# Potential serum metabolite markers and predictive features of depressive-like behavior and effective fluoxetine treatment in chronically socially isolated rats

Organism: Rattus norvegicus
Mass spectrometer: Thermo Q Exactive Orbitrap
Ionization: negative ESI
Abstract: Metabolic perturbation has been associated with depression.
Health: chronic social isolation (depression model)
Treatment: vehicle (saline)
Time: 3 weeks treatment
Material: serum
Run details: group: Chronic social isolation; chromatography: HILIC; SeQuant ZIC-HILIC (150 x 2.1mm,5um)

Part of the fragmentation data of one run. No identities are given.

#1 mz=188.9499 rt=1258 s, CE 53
{60.2696, 594}
{60.4890, 594}
{67.7090, 612}
{84.1621, 601}
{84.3061, 617}
{86.5160, 619}
{87.5631, 657}
{108.0108, 700}
{144.9604, 999}
{151.3080, 725}

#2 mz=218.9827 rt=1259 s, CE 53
{60.7409, 700}
{89.0249, 999}
{96.6145, 621}
{99.9480, 690}

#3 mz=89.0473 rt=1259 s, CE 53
{71.0139, 999}
{72.9932, 170}
{87.0094, 536}

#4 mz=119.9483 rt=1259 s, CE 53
{61.9882, 999}
{81.0643, 144}
{92.9250, 172}
{96.9075, 146}

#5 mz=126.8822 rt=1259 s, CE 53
{54.1985, 239}
{66.9033, 308}
{82.9466, 999}
{82.9513, 280}

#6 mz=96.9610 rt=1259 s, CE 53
{65.9593, 153}
{78.9593, 827}
{79.9578, 167}
{96.9610, 999}

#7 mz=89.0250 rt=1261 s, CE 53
{71.0139, 26}
{87.0094, 16}
{89.0251, 999}

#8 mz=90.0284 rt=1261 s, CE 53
{90.0285, 999}

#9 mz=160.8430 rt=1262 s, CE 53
{73.0293, 220}
{106.5980, 186}
{160.8437, 999}

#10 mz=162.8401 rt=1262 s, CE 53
{51.6062, 203}
{63.6120, 201}
{95.2175, 206}
{116.8591, 247}
{162.8404, 999}

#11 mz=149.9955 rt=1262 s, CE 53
{53.8431, 864}
{65.6570, 901}
{106.0052, 999}
{128.3688, 903}
{133.4359, 954}

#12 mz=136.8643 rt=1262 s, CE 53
{93.0354, 999}
{136.8645, 897}
